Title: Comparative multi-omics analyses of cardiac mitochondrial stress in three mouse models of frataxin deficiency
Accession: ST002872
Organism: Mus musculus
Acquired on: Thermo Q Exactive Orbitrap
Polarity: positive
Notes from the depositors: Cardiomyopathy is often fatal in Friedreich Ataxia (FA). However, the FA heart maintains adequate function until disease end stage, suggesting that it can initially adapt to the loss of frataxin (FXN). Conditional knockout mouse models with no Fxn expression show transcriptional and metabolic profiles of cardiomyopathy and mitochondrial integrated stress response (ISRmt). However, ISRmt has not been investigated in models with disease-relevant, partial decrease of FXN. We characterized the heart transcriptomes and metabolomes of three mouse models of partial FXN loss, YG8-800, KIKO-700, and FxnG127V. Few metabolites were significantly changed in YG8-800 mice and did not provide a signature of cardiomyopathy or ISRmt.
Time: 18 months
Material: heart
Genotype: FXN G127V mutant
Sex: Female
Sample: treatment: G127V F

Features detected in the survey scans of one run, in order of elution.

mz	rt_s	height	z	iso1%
202.071	720	1.6e5	-	-
260.053	720	1.1e5	-	-
470.048	720	7.1e4	-	-
358.004	720	5.9e4	-	-
173.013	720	5.3e4	-	-
554.996	720	5.2e4	-	-
367.004	720	5.1e4	-	-
296.038	720	4.8e4	-	-
277.140	720	4.3e4	-	-
191.111	720	2.6e4	-	-
367.017	722	2.8e5	-	-
247.094	722	1.8e5	-	-
302.064	722	9.9e4	-	-
293.021	722	7.3e4	-	-
539.033	722	4.5e4	-	-
248.053	722	4.1e4	-	-
312.016	722	3.9e4	-	-
155.011	722	3.2e4	-	-
188.092	722	3.0e4	-	-
680.050	722	3.0e4	-	-
298.036	722	3.0e4	-	-
284.197	722	2.7e4	-	-
368.993	722	2.7e4	-	-
214.099	722	2.7e4	-	-
147.092	722	2.7e4	-	-
336.022	723	2.9e5	-	-
242.079	723	2.1e5	-	-
214.048	723	2.0e5	-	-
220.082	723	1.5e5	-	-
508.037	723	1.4e5	-	-
455.060	723	1.0e5	-	-
218.079	723	7.5e4	-	-
172.116	723	6.8e4	-	-
89.071	723	6.6e4	-	-
425.022	723	6.5e4	-	-
335.135	723	6.2e4	-	-
176.067	723	5.3e4	-	-
517.049	723	4.9e4	-	-
258.110	723	4.5e4	-	-
262.140	723	4.2e4	-	-
250.998	723	3.9e4	-	-
274.069	723	3.7e4	-	-
513.065	723	3.6e4	-	-
544.060	723	3.3e4	-	-
380.112	723	3.2e4	-	-
219.098	723	3.1e4	-	-
276.084	723	2.8e4	-	-
424.065	723	2.7e4	-	-
192.066	723	2.6e4	-	-
164.008	724	2.1e5	-	-
253.008	724	1.4e5	-	-
486.054	724	1.1e5	-	-
231.027	724	7.6e4	-	-
116.011	724	7.1e4	-	-
530.019	724	6.7e4	-	-
394.028	724	6.4e4	-	-
477.042	724	6.0e4	-	-
396.162	724	4.7e4	-	-
566.043	724	3.5e4	-	-
238.092	724	3.1e4	-	-
87.055	724	3.1e4	-	-
120.081	724	3.0e4	-	-
124.051	724	2.8e4	-	-
324.129	726	2.3e5	1	14
255.065	726	1.1e5	-	-
235.093	726	7.8e4	-	-
508.172	726	5.1e4	-	-
353.114	726	4.7e4	-	-
304.125	726	4.0e4	-	-
386.061	726	3.6e4	-	-
173.027	726	3.3e4	-	-
337.079	726	3.0e4	-	-
187.072	726	2.8e4	-	-
376.145	727	1.6e5	-	-
450.128	727	1.3e5	-	-
191.066	727	1.3e5	-	-
205.035	727	1.0e5	-	-
582.062	727	7.3e4	-	-
701.099	727	7.1e4	-	-
372.046	727	5.0e4	-	-
500.138	727	4.7e4	-	-
209.021	727	3.9e4	-	-
251.994	727	3.7e4	-	-
250.093	727	3.6e4	-	-
306.118	727	3.1e4	-	-
359.119	728	8.3e4	-	-
179.055	728	5.7e4	-	-
339.070	728	4.2e4	-	-
337.041	728	4.0e4	-	-
198.038	728	2.7e4	-	-
176.056	729	8.5e4	-	-
497.057	729	6.3e4	-	-
184.028	729	6.2e4	-	-
274.103	729	4.7e4	-	-
547.059	729	4.0e4	-	-
123.060	729	2.5e4	-	-
262.027	729	2.5e4	-	-
384.057	731	1.4e5	-	-
315.059	731	1.3e5	-	-
212.032	731	6.1e4	-	-
257.077	731	5.3e4	-	-
223.075	731	5.1e4	-	-
466.063	731	4.7e4	-	-
261.120	731	4.2e4	-	-
315.080	731	3.0e4	-	-
771.116	731	2.7e4	-	-
406.039	732	1.7e5	-	-
334.090	732	7.4e4	-	-
564.099	733	7.4e4	-	-
559.107	733	4.6e4	-	-
428.021	733	4.2e4	-	-
185.990	733	3.9e4	-	-
519.128	733	3.3e4	-	-
464.045	733	3.2e4	-	-
445.061	735	1.6e5	-	-
213.040	735	1.2e5	-	-
375.044	735	9.2e4	-	-
536.080	735	7.5e4	-	-
195.017	735	7.4e4	-	-
194.033	735	5.4e4	-	-
634.115	735	5.2e4	-	-
230.043	735	2.9e4	-	-
558.062	735	2.8e4	-	-
125.090	735	2.7e4	-	-
342.070	736	7.9e4	-	-
343.165	736	3.8e4	-	-
290.021	736	3.3e4	-	-
337.172	737	2.8e5	1	16
216.015	737	2.0e5	-	-
468.126	737	1.2e5	-	-
333.169	737	1.1e5	-	-
296.098	737	9.0e4	-	-
237.997	737	7.5e4	-	-
303.130	737	6.9e4	-	-
423.131	737	6.5e4	-	-
217.166	737	6.1e4	-	-
347.025	737	5.4e4	-	-
136.048	737	3.9e4	-	-
325.154	737	3.6e4	-	-
175.119	737	3.3e4	-	-
345.250	737	3.3e4	-	-
215.223	737	3.1e4	-	-
490.108	737	2.8e4	-	-
170.097	737	2.8e4	-	-
316.066	737	2.6e4	-	-
249.999	737	2.6e4	-	-
615.155	738	1.1e5	1	28
279.072	738	9.3e4	-	-
639.074	738	7.1e4	-	-
456.078	738	6.0e4	-	-
278.087	738	5.5e4	-	-
327.029	738	4.8e4	-	-
478.061	738	4.6e4	-	-
452.085	738	4.2e4	-	-
322.074	738	4.1e4	-	-
194.049	738	3.7e4	-	-
262.051	738	3.6e4	-	-
332.043	738	3.5e4	-	-
569.056	738	2.8e4	-	-
291.017	738	2.7e4	-	-
260.197	740	1.0e5	-	-
819.126	740	4.5e4	-	-
309.166	740	4.3e4	-	-
122.086	740	3.3e4	-	-
684.256	740	2.8e4	-	-
287.100	740	2.8e4	-	-
450.019	741	1.2e5	-	-
263.124	741	4.0e4	-	-
315.159	741	3.3e4	-	-
286.069	741	2.5e4	-	-
262.069	742	1.5e5	-	-
267.024	742	9.0e4	-	-
263.031	742	6.8e4	-	-
161.129	742	6.3e4	-	-
233.150	742	2.8e4	-	-
289.006	742	2.7e4	-	-
175.108	742	2.5e4	-	-
177.087	744	1.3e5	-	-
560.092	744	1.2e5	-	-
389.132	744	9.5e4	-	-
232.093	744	6.0e4	-	-
422.037	744	5.3e4	-	-
222.005	744	4.6e4	-	-
582.074	744	3.8e4	-	-
173.129	744	3.2e4	-	-
430.042	744	3.1e4	-	-
237.054	744	3.0e4	-	-
140.107	744	2.5e4	-	-
625.116	745	1.6e5	1	20
335.074	745	1.3e5	-	-
630.072	745	1.0e5	-	-
405.010	745	3.9e4	-	-
615.073	745	2.6e4	-	-
166.055	745	2.5e4	-	-
393.018	746	1.2e5	-	-
593.090	746	7.3e4	-	-
956.138	746	5.5e4	-	-
203.126	746	2.7e4	-	-
284.197	746	2.6e4	-	-
205.155	747	8.6e4	-	-
75.055	747	3.1e4	-	-
610.185	747	3.0e4	-	-
776.085	749	6.7e4	-	-
469.050	749	4.8e4	-	-
207.078	749	4.7e4	-	-
589.097	749	3.2e4	-	-
719.084	750	1.9e5	1	17
490.996	750	7.8e4	-	-
795.116	750	7.7e4	-	-
367.135	750	5.7e4	-	-
512.057	750	5.0e4	-	-
605.137	750	4.9e4	-	-
250.092	750	4.9e4	-	-
387.010	750	4.2e4	-	-
373.322	750	3.0e4	-	-
490.074	751	2.2e5	1	14
488.120	751	7.0e4	-	-
601.056	751	5.2e4	-	-
484.277	751	4.7e4	-	-
582.956	751	4.1e4	-	-
696.118	751	3.8e4	-	-
172.133	751	3.1e4	-	-
706.066	751	2.7e4	-	-
579.074	752	1.4e5	-	-
168.066	752	8.5e4	-	-
138.043	752	6.8e4	-	-
521.069	752	5.7e4	-	-
553.166	752	5.2e4	-	-
364.101	752	4.5e4	-	-
238.092	752	3.9e4	-	-
212.085	752	3.5e4	-	-
489.111	752	3.3e4	-	-
469.014	752	3.3e4	-	-
274.990	752	2.8e4	-	-
447.032	754	2.2e5	-	-
233.067	754	5.7e4	-	-
177.102	754	3.9e4	-	-
224.077	754	2.6e4	-	-
487.117	755	3.6e5	-	-
191.066	755	2.6e5	-	-
231.027	755	2.3e5	-	-
248.053	755	1.8e5	-	-
349.073	755	1.8e5	-	-
178.073	755	5.2e4	-	-
214.099	755	3.7e4	-	-
672.107	755	2.8e4	-	-
212.087	755	2.6e4	-	-
253.008	756	2.7e5	-	-
300.084	756	2.3e5	-	-
239.139	756	1.5e5	1	15
202.108	756	1.2e5	-	-
142.086	756	8.8e4	-	-
666.930	756	8.7e4	-	-
97.028	756	8.6e4	-	-
346.041	756	6.7e4	-	-
227.100	756	5.9e4	-	-
221.077	756	5.5e4	-	-
688.913	756	3.8e4	-	-
230.043	756	3.5e4	-	-
254.043	756	2.8e4	-	-
228.123	756	2.7e4	-	-
342.140	756	2.6e4	-	-
140.011	758	1.8e5	-	-
213.016	758	1.2e5	-	-
98.984	758	1.1e5	-	-
192.033	758	8.3e4	-	-
123.044	758	4.1e4	-	-
459.902	758	3.3e4	-	-
88.039	758	3.3e4	-	-
294.938	758	3.2e4	-	-
180.087	758	3.0e4	-	-
247.048	758	2.8e4	-	-
409.941	758	2.7e4	-	-
122.078	758	2.7e4	-	-
144.982	759	2.9e5	-	-
433.887	760	1.9e5	-	-
357.934	760	1.3e5	-	-
116.011	760	1.1e5	-	-
120.966	760	3.9e4	-	-
220.118	760	3.1e4	-	-
142.061	760	2.6e4	-	-
414.884	761	2.1e5	1	16
336.894	761	1.8e5	-	-
430.862	761	1.8e5	-	-
373.912	761	1.6e5	-	-
146.980	761	1.4e5	-	-
460.824	761	9.7e4	-	-
196.961	761	8.9e4	-	-
358.876	761	7.2e4	-	-
353.921	761	6.0e4	-	-
400.901	761	5.9e4	-	-
276.108	761	4.4e4	-	-
414.897	761	4.3e4	-	-
242.043	761	3.4e4	-	-
122.086	761	3.2e4	-	-
161.993	761	3.0e4	-	-
402.056	761	2.5e4	-	-
416.873	763	1.8e5	-	-
528.839	763	6.4e4	-	-
263.053	763	5.2e4	-	-
183.077	763	2.7e4	-	-
109.029	764	2.3e5	-	-
206.066	764	9.2e4	-	-
260.053	764	7.9e4	-	-
508.004	764	4.0e4	-	-
207.006	765	1.1e5	-	-
218.943	765	4.9e4	-	-
224.032	765	2.6e4	-	-
278.064	766	3.0e5	-	-
241.155	766	5.0e4	-	-
225.016	768	7.7e4	-	-
550.822	768	2.9e4	-	-
436.879	768	2.6e4	-	-
96.056	768	2.5e4	-	-
262.140	769	1.2e5	-	-
305.001	769	8.0e4	-	-
313.112	769	4.0e4	-	-
521.067	769	3.2e4	-	-
478.960	769	3.1e4	-	-
543.050	770	3.2e4	-	-
298.993	770	3.1e4	-	-
402.978	772	8.1e4	-	-
338.902	772	5.4e4	-	-
290.146	772	3.7e4	-	-
127.039	772	2.9e4	-	-
322.090	772	2.5e4	-	-
631.150	773	5.4e4	-	-
114.063	773	3.1e4	-	-
559.159	773	2.5e4	-	-
219.005	774	6.7e4	-	-
176.148	774	3.8e4	-	-
494.938	774	3.0e4	-	-
221.150	777	4.5e4	-	-
237.016	777	3.7e4	-	-
273.037	778	8.9e4	-	-
313.029	778	7.2e4	-	-
452.844	778	6.8e4	-	-
158.922	778	3.3e4	-	-
436.866	780	6.6e4	-	-
243.074	781	3.8e4	-	-
166.052	781	3.7e4	-	-
354.867	781	2.5e4	-	-
449.077	783	4.6e4	-	-
427.095	785	2.0e5	1	14
240.925	785	1.6e5	-	-
151.626	785	3.8e4	-	-
275.935	785	3.5e4	-	-
458.862	785	3.2e4	-	-
262.907	786	2.0e5	-	-
183.975	786	1.3e5	-	-
316.961	786	1.0e5	-	-
330.073	786	6.7e4	-	-
300.984	786	6.7e4	-	-
460.837	786	5.8e4	-	-
360.884	786	5.1e4	-	-
438.855	786	5.0e4	-	-
379.916	786	4.9e4	-	-
688.138	786	4.8e4	-	-
395.894	786	4.8e4	-	-
382.866	786	4.5e4	-	-
458.847	786	3.7e4	-	-
474.825	786	3.1e4	-	-
360.140	786	2.6e4	-	-
380.858	787	5.4e4	-	-
301.152	789	2.2e5	1	13
194.103	790	1.2e5	-	-
100.112	790	8.2e4	-	-
160.076	791	7.2e4	-	-
390.912	791	3.1e4	-	-
204.148	791	2.7e4	-	-
214.029	793	2.6e4	-	-
178.993	794	8.2e4	-	-
311.979	794	4.8e4	-	-
617.101	794	4.5e4	-	-
296.002	794	3.9e4	-	-
316.985	794	2.9e4	-	-
506.007	795	7.0e4	-	-
255.029	795	4.6e4	-	-
408.029	795	2.9e4	-	-
204.154	796	1.7e5	-	-
147.113	798	8.2e4	-	-
366.097	798	3.0e4	-	-
584.089	799	3.4e5	-	-
589.045	799	9.5e4	1	17
387.051	799	5.2e4	-	-
727.124	799	4.7e4	-	-
284.197	799	3.4e4	-	-
191.111	799	2.6e4	-	-
152.057	800	3.0e5	-	-
646.078	800	8.0e4	-	-
294.228	800	4.2e4	-	-
200.092	800	2.6e4	-	-
405.010	802	2.3e5	1	10
422.036	802	1.7e5	-	-
624.095	802	1.3e5	1	17
114.063	802	3.2e4	-	-
665.040	802	3.1e4	-	-
611.027	802	2.9e4	-	-
170.097	802	2.5e4	-	-
255.098	803	1.8e5	-	-
